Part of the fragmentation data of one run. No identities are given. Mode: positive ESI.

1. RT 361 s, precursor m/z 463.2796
[121.0688, 10]
[159.1123, 8]
[199.1275, 12]
[247.2043, 8]
[365.1447, 10]
[387.8036, 9]
[401.1580, 10]
[407.1706, 8]
[433.1957, 8]
[443.2011, 8]
[460.3087, 8]
[460.7696, 8]
[461.2903, 22]
[463.2797, 100]

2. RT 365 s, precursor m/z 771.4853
[158.9744, 6]
[163.0726, 6]
[226.9533, 4]
[431.3798, 6]
[501.1151, 5]
[615.9274, 5]
[622.2501, 4]
[646.4109, 5]
[654.2969, 4]
[680.9551, 5]
[694.2242, 5]
[696.6907, 5]
[729.2867, 4]
[771.4834, 100]

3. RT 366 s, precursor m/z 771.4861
[135.0575, 3]
[183.1049, 3]
[242.9241, 2]
[419.8885, 3]
[424.8983, 3]
[508.1312, 3]
[570.1222, 2]
[586.7527, 3]
[619.9581, 3]
[634.7658, 3]
[681.3956, 4]
[696.1069, 2]
[707.3135, 2]
[771.4850, 100]

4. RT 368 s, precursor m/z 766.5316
[119.0888, 39]
[127.1514, 42]
[138.0892, 41]
[158.9617, 32]
[218.9429, 34]
[260.1726, 36]
[408.8706, 41]
[487.2818, 37]
[586.3045, 36]
[609.8424, 34]
[638.7578, 43]
[750.3615, 35]
[751.4575, 39]
[766.5359, 100]

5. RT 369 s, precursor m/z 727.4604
[130.1579, 2]
[158.9643, 3]
[172.0591, 3]
[244.9601, 3]
[479.2508, 2]
[480.5150, 3]
[528.8712, 3]
[597.8386, 2]
[616.5693, 2]
[617.4739, 2]
[638.9597, 2]
[665.1270, 3]
[705.4420, 3]
[727.4579, 100]

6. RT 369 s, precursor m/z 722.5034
[121.0688, 44]
[122.0737, 38]
[177.1151, 29]
[246.1138, 36]
[247.2045, 39]
[305.1693, 30]
[362.9324, 30]
[515.1141, 30]
[611.3134, 31]
[693.3959, 29]
[705.5159, 41]
[720.2916, 29]
[720.3664, 40]
[722.5113, 100]

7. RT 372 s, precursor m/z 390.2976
[154.0356, 6]
[220.9323, 6]
[232.9309, 5]
[299.0716, 5]
[313.2382, 6]
[346.8923, 5]
[348.8669, 6]
[378.8511, 5]
[388.2979, 11]
[390.2990, 100]

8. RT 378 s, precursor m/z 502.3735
[121.0688, 17]
[133.0868, 25]
[139.0732, 24]
[149.1504, 14]
[247.2056, 25]
[249.1039, 15]
[283.1694, 14]
[359.2085, 54]
[419.1590, 15]
[421.2145, 21]
[467.0574, 17]
[485.3486, 100]
[486.3506, 58]
[502.3780, 53]

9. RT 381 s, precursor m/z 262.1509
[112.1380, 7]
[138.0426, 6]
[152.0587, 6]
[163.0305, 12]
[189.0452, 12]
[207.0657, 7]
[233.0765, 6]
[236.0878, 6]
[240.1396, 31]
[241.1751, 6]
[249.1387, 6]
[251.0993, 6]
[260.1954, 6]
[262.1501, 100]

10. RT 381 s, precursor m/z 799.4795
[107.9734, 7]
[226.9443, 6]
[336.9319, 7]
[394.8856, 6]
[399.2632, 5]
[439.1555, 6]
[439.7896, 6]
[529.0543, 6]
[590.9689, 5]
[644.1107, 8]
[697.0372, 6]
[719.1225, 5]
[736.7590, 5]
[799.4802, 100]

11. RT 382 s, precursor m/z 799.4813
[242.9251, 2]
[359.2077, 2]
[385.1824, 2]
[400.2576, 2]
[449.9630, 3]
[591.5831, 2]
[645.4089, 2]
[659.8000, 3]
[687.7478, 2]
[708.6904, 2]
[717.2236, 2]
[719.3569, 2]
[767.8456, 2]
[799.4808, 100]

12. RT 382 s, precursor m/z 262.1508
[98.9739, 8]
[145.0128, 11]
[153.0614, 9]
[175.9913, 8]
[179.9734, 9]
[181.0374, 9]
[189.0431, 13]
[227.9435, 8]
[233.0682, 15]
[240.1380, 16]
[241.1379, 14]
[249.1416, 9]
[250.1446, 9]
[262.1505, 100]

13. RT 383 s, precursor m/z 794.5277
[175.1080, 39]
[220.1253, 33]
[233.1912, 28]
[288.9278, 37]
[433.1418, 32]
[467.1907, 36]
[555.7978, 27]
[569.9608, 27]
[642.7172, 27]
[666.8110, 29]
[681.7700, 27]
[746.8066, 32]
[774.3604, 34]
[794.5236, 100]

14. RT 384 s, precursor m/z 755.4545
[185.0164, 2]
[269.9696, 3]
[354.8688, 2]
[404.2489, 3]
[419.1838, 5]
[455.1533, 3]
[471.1780, 2]
[483.1751, 2]
[589.1321, 3]
[627.8068, 2]
[682.1602, 2]
[711.0820, 3]
[753.6127, 3]
[755.4563, 100]

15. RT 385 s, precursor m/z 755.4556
[160.1206, 1]
[165.0940, 1]
[282.9052, 1]
[300.1842, 1]
[433.8508, 1]
[498.3795, 1]
[523.2714, 1]
[539.1212, 1]
[539.7544, 1]
[592.9156, 1]
[680.7217, 1]
[751.5018, 1]
[752.5090, 2]
[755.4543, 100]

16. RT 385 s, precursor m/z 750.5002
[147.0773, 25]
[193.1235, 15]
[226.9534, 15]
[233.1917, 24]
[235.1258, 15]
[277.2125, 23]
[301.1331, 15]
[341.1715, 13]
[371.1788, 13]
[383.1314, 14]
[385.1845, 16]
[457.7511, 13]
[748.3582, 18]
[750.4973, 100]

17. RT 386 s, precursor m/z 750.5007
[121.0667, 5]
[165.0914, 6]
[209.1203, 8]
[226.9542, 8]
[233.1902, 10]
[259.2091, 6]
[276.1118, 4]
[277.2162, 10]
[386.2122, 4]
[439.2264, 4]
[551.0840, 4]
[695.4286, 4]
[733.4648, 6]
[750.4971, 100]

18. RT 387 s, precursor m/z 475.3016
[133.0846, 57]
[212.1450, 56]
[285.1419, 53]
[298.1396, 47]
[317.0710, 51]
[329.1958, 47]
[339.1820, 48]
[364.2073, 56]
[434.2651, 70]
[436.1498, 49]
[457.1720, 61]
[473.0026, 49]
[473.3495, 57]
[475.3045, 100]

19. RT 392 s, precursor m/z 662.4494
[118.0921, 5]
[122.0649, 10]
[135.0431, 6]
[150.0727, 5]
[209.1069, 5]
[226.9413, 6]
[233.1903, 8]
[236.1581, 7]
[261.1270, 6]
[278.2320, 5]
[321.2409, 7]
[534.2970, 7]
[650.6420, 5]
[662.4460, 100]

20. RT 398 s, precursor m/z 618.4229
[95.9446, 5]
[115.9972, 4]
[219.1201, 6]
[233.1903, 9]
[274.0993, 5]
[277.2140, 5]
[285.1308, 5]
[321.2690, 4]
[329.1565, 4]
[417.2055, 7]
[423.8734, 4]
[589.3245, 4]
[602.3983, 9]
[618.4203, 100]

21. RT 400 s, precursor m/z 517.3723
[177.1097, 43]
[188.9181, 45]
[199.0949, 43]
[236.9016, 49]
[292.1466, 58]
[351.0441, 61]
[385.1902, 46]
[401.1937, 44]
[434.3022, 60]
[453.1429, 43]
[474.1758, 44]
[509.9465, 44]
[515.1363, 43]
[517.3735, 100]

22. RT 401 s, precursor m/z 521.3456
[132.0397, 4]
[155.0842, 4]
[155.1066, 4]
[259.1273, 4]
[325.2152, 4]
[342.1861, 4]
[346.8769, 4]
[366.2909, 4]
[367.3008, 4]
[381.1924, 4]
[433.1871, 4]
[453.1693, 4]
[519.3281, 6]
[521.3442, 100]

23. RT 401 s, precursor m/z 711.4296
[366.2982, 100]
[367.3017, 26]
[368.3032, 5]
[711.4267, 16]

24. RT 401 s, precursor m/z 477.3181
[112.1231, 7]
[120.9877, 7]
[145.1048, 7]
[337.1602, 6]
[366.2987, 71]
[367.3015, 12]
[377.1906, 7]
[383.4073, 7]
[415.1739, 6]
[449.2665, 7]
[472.3098, 7]
[474.7911, 6]
[475.3219, 6]
[477.3189, 100]

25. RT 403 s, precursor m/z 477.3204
[157.9748, 4]
[250.9289, 4]
[279.1029, 4]
[326.7423, 5]
[366.0817, 5]
[366.2990, 61]
[366.3597, 5]
[369.1437, 4]
[382.2667, 4]
[382.8350, 4]
[475.3051, 6]
[475.3440, 5]
[475.8134, 5]
[477.3186, 100]

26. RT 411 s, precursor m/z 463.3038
[123.0495, 8]
[142.0551, 8]
[144.9227, 7]
[186.9974, 7]
[207.0944, 8]
[341.2775, 8]
[381.2012, 8]
[384.1597, 7]
[421.2433, 8]
[426.1831, 7]
[460.2956, 8]
[460.3937, 8]
[461.2652, 12]
[463.3041, 100]

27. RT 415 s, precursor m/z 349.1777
[158.9066, 5]
[195.7955, 5]
[198.8311, 5]
[215.0999, 7]
[218.1664, 5]
[226.9802, 6]
[266.9146, 5]
[270.3097, 5]
[302.1108, 7]
[309.9186, 6]
[313.1499, 6]
[347.1836, 8]
[347.2454, 10]
[349.1777, 100]

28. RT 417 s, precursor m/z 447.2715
[174.0246, 6]
[205.0089, 6]
[243.9048, 7]
[335.1437, 10]
[337.2015, 6]
[341.1154, 8]
[350.1866, 6]
[365.8298, 8]
[366.3172, 6]
[379.8849, 7]
[384.2646, 7]
[413.9962, 7]
[416.2586, 8]
[447.2715, 100]

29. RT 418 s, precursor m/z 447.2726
[184.0694, 1]
[197.0782, 1]
[213.0748, 1]
[226.9589, 1]
[290.9605, 1]
[335.1450, 1]
[369.3018, 1]
[384.4443, 1]
[392.1651, 1]
[416.4335, 1]
[425.1196, 1]
[442.1874, 1]
[445.3356, 1]
[447.2727, 100]

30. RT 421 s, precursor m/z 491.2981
[221.1388, 5]
[288.9255, 9]
[289.9295, 5]
[340.8766, 5]
[378.2346, 5]
[386.9571, 6]
[424.8939, 5]
[442.1856, 5]
[442.2543, 6]
[460.9102, 7]
[469.2397, 6]
[470.2360, 6]
[489.3110, 9]
[491.2967, 100]

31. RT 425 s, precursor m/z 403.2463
[158.9465, 7]
[169.0236, 8]
[185.0892, 10]
[214.9479, 8]
[300.9667, 6]
[322.9046, 6]
[334.2448, 7]
[347.2179, 7]
[351.8795, 6]
[376.4025, 6]
[381.1921, 7]
[401.2355, 7]
[401.2707, 10]
[403.2456, 100]

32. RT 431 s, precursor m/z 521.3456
[210.1152, 7]
[243.1135, 9]
[255.0086, 8]
[287.1481, 6]
[290.8862, 7]
[338.8741, 7]
[356.8432, 9]
[393.3132, 6]
[428.0753, 7]
[454.1772, 6]
[473.2059, 7]
[488.2622, 6]
[507.9983, 8]
[521.3483, 100]

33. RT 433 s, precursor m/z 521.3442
[236.1305, 5]
[289.1884, 6]
[335.8843, 6]
[370.7837, 5]
[389.1058, 6]
[393.3014, 6]
[436.1331, 5]
[441.0840, 5]
[450.3981, 6]
[482.3181, 6]
[498.4945, 9]
[498.5923, 6]
[519.6719, 6]
[521.3434, 100]

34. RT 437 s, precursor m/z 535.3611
[136.0321, 6]
[157.0805, 5]
[162.9783, 6]
[216.0872, 6]
[332.9799, 5]
[409.1239, 8]
[430.9409, 5]
[484.7546, 6]
[501.2567, 5]
[526.2331, 5]
[531.8261, 6]
[532.3843, 17]
[533.3226, 7]
[535.3580, 100]

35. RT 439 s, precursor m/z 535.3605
[199.1034, 5]
[220.9321, 6]
[243.1152, 5]
[323.0945, 4]
[408.9354, 5]
[427.8818, 4]
[454.2069, 4]
[511.0302, 5]
[513.6111, 4]
[532.3854, 4]
[533.1380, 5]
[533.3320, 12]
[533.3874, 6]
[535.3600, 100]

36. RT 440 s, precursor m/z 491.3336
[132.8299, 6]
[154.0601, 5]
[159.9744, 6]
[162.0551, 5]
[207.0830, 5]
[240.9618, 5]
[288.9246, 17]
[360.0568, 6]
[412.8883, 7]
[469.1110, 5]
[471.9815, 7]
[488.3583, 16]
[489.3340, 6]
[491.3334, 100]

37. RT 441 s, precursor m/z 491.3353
[218.0016, 4]
[220.9302, 7]
[261.2167, 4]
[288.9234, 8]
[356.9087, 6]
[371.1537, 4]
[419.1695, 4]
[425.1853, 4]
[436.3569, 4]
[442.2126, 4]
[447.1852, 4]
[460.8163, 5]
[488.3687, 8]
[491.3352, 100]

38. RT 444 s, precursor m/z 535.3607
[159.0394, 9]
[173.1333, 10]
[184.8917, 9]
[227.1268, 8]
[286.0562, 11]
[287.9170, 14]
[371.8377, 11]
[436.3403, 11]
[469.1795, 9]
[475.1725, 10]
[532.3784, 10]
[533.3463, 9]
[533.4887, 9]
[535.3602, 100]

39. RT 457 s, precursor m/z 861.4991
[168.9355, 7]
[185.0756, 6]
[393.1822, 6]
[453.8371, 5]
[462.8345, 6]
[518.7822, 6]
[568.8014, 6]
[619.8186, 6]
[650.1129, 5]
[679.8374, 6]
[681.0728, 5]
[706.3657, 7]
[832.6630, 6]
[861.4992, 100]

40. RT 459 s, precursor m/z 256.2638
[82.0790, 3]
[150.0821, 4]
[170.0080, 3]
[189.1661, 6]
[203.1044, 3]
[205.1343, 3]
[207.1714, 6]
[213.9321, 4]
[232.0503, 3]
[232.9393, 3]
[235.8305, 4]
[254.1445, 4]
[254.2492, 4]
[256.2629, 100]

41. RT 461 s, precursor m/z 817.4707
[158.9638, 5]
[275.9157, 4]
[343.8548, 7]
[349.1591, 4]
[394.8683, 4]
[395.0581, 4]
[441.0366, 4]
[465.1485, 4]
[474.8377, 5]
[543.9395, 4]
[679.9143, 4]
[681.8199, 5]
[749.7166, 4]
[817.4684, 100]

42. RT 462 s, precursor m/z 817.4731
[106.9500, 3]
[149.0678, 4]
[185.0809, 3]
[214.1402, 3]
[288.9170, 5]
[298.9158, 3]
[363.9215, 3]
[630.9401, 3]
[693.4463, 3]
[774.9015, 4]
[782.5814, 3]
[789.4210, 3]
[815.9118, 3]
[817.4698, 100]

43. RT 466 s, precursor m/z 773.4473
[149.0526, 2]
[226.9467, 2]
[259.2069, 2]
[288.9188, 3]
[301.2218, 2]
[430.9056, 3]
[507.1182, 2]
[622.2331, 2]
[665.8437, 2]
[709.4305, 3]
[737.3618, 2]
[770.4854, 2]
[771.4841, 3]
[773.4418, 100]

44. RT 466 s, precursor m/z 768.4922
[149.0612, 61]
[158.9613, 23]
[167.1015, 23]
[182.1471, 24]
[196.1237, 24]
[226.9548, 24]
[277.2196, 33]
[303.1139, 21]
[392.8781, 22]
[430.9229, 37]
[486.3413, 20]
[573.7806, 20]
[765.4998, 27]
[768.4819, 100]

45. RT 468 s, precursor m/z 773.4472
[48.0485, 2]
[133.9834, 2]
[184.0969, 2]
[221.2423, 2]
[226.9493, 4]
[347.1620, 2]
[351.1256, 2]
[498.9039, 2]
[517.1654, 2]
[697.4454, 2]
[714.8157, 2]
[730.7473, 2]
[758.8882, 2]
[773.4458, 100]

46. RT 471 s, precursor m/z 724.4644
[105.0305, 18]
[149.0581, 54]
[150.0969, 16]
[205.1573, 16]
[226.9469, 16]
[228.9538, 18]
[277.2202, 17]
[393.3087, 16]
[435.9622, 19]
[525.3206, 22]
[599.6637, 17]
[606.8090, 16]
[607.3876, 18]
[724.4637, 100]

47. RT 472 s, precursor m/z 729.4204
[169.0857, 1]
[185.0784, 1]
[226.9503, 2]
[254.9447, 1]
[261.9086, 1]
[389.1956, 1]
[408.3073, 2]
[633.7682, 1]
[638.8229, 1]
[657.3738, 1]
[664.4232, 1]
[689.9199, 1]
[695.1513, 1]
[729.4190, 100]

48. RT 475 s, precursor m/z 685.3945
[202.0566, 6]
[216.0726, 5]
[259.0920, 5]
[288.9213, 6]
[298.1941, 8]
[330.0814, 5]
[403.1728, 4]
[426.8159, 5]
[435.3641, 5]
[549.2909, 5]
[609.8079, 5]
[649.8495, 5]
[682.1227, 6]
[685.3903, 100]

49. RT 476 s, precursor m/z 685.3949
[149.0627, 1]
[202.0622, 1]
[226.9541, 2]
[317.1802, 1]
[400.9222, 1]
[403.2045, 1]
[505.3369, 1]
[564.3529, 1]
[586.0150, 1]
[587.8566, 1]
[599.8584, 1]
[680.4033, 2]
[681.4240, 2]
[685.3926, 100]

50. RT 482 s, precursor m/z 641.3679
[126.9494, 2]
[200.9492, 2]
[216.9245, 2]
[226.9578, 2]
[230.9302, 2]
[321.1547, 2]
[329.1635, 3]
[334.2446, 2]
[526.0823, 2]
[619.3729, 2]
[627.7906, 2]
[638.4152, 3]
[639.4025, 2]
[641.3657, 100]

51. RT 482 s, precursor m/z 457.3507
[211.8578, 6]
[263.9898, 6]
[378.1262, 7]
[384.1906, 6]
[388.8814, 7]
[410.2838, 6]
[415.1754, 6]
[453.7906, 8]
[454.3418, 6]
[455.3094, 6]
[457.3469, 100]

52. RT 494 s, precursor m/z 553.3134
[133.0868, 10]
[158.9718, 9]
[175.0291, 7]
[217.9107, 11]
[221.9358, 7]
[288.9206, 9]
[303.1042, 10]
[349.8632, 8]
[440.7579, 8]
[443.8506, 10]
[448.8704, 8]
[506.3266, 8]
[551.3453, 8]
[553.3124, 100]

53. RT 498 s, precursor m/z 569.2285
[149.0675, 6]
[158.9629, 7]
[226.8782, 6]
[226.9512, 10]
[308.9035, 6]
[362.9305, 12]
[418.2836, 6]
[425.2186, 8]
[473.2318, 7]
[544.0108, 6]
[552.9726, 7]
[556.7553, 6]
[567.3932, 10]
[569.2305, 100]

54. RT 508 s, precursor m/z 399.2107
[113.0714, 4]
[135.0477, 3]
[238.0426, 3]
[242.9151, 3]
[286.3126, 4]
[315.9417, 3]
[357.1969, 5]
[365.6634, 4]
[367.6524, 3]
[391.2600, 3]
[396.4413, 3]
[397.2738, 3]
[397.3374, 3]
[399.2126, 100]

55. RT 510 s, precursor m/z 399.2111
[156.1369, 4]
[191.9664, 4]
[193.9788, 4]
[243.0751, 4]
[245.2342, 4]
[279.7211, 4]
[282.2294, 4]
[307.8666, 4]
[333.1403, 4]
[357.1442, 5]
[358.2280, 5]
[380.2194, 5]
[396.3184, 5]
[399.2084, 100]

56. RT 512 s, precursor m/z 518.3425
[124.0803, 10]
[177.1123, 10]
[182.1207, 8]
[235.1284, 8]
[288.9175, 8]
[395.6843, 9]
[475.3420, 8]
[486.4564, 8]
[507.3478, 8]
[515.2761, 18]
[515.3529, 14]
[515.3944, 31]
[516.3579, 16]
[518.3407, 100]

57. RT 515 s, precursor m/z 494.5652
[158.9659, 6]
[190.0988, 9]
[226.9525, 15]
[230.0002, 7]
[232.1299, 6]
[277.1510, 7]
[288.9256, 15]
[350.8989, 7]
[386.1557, 6]
[397.9640, 7]
[424.8946, 7]
[458.3129, 6]
[478.2971, 7]
[494.5647, 100]

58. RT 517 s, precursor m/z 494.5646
[135.9511, 7]
[210.1188, 9]
[226.9524, 12]
[288.9266, 9]
[298.1775, 9]
[320.8524, 7]
[362.9136, 7]
[424.9030, 7]
[432.4922, 7]
[440.4535, 7]
[451.8269, 8]
[478.3496, 7]
[485.3297, 15]
[494.5659, 100]

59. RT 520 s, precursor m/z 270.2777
[123.1163, 4]
[125.9387, 4]
[127.1474, 4]
[158.1555, 5]
[158.9613, 5]
[179.0649, 3]
[193.1931, 3]
[197.8957, 3]
[200.9757, 3]
[203.0262, 4]
[215.1474, 3]
[239.1006, 4]
[268.2698, 3]
[270.2795, 100]

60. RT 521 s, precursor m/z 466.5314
[99.0912, 5]
[107.9677, 5]
[134.0972, 5]
[167.1258, 5]
[242.2868, 8]
[311.1649, 5]
[313.2147, 6]
[332.2161, 4]
[354.2483, 5]
[409.2189, 5]
[433.8731, 5]
[463.3116, 5]
[464.8818, 5]
[466.5327, 100]

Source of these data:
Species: Cyanobacteria
MS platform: maXis
Preparation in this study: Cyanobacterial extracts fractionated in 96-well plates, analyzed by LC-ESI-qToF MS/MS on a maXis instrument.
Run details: method: LC-ESI-qToF MS/MS, maXis
Dataset: Cyanobacteria
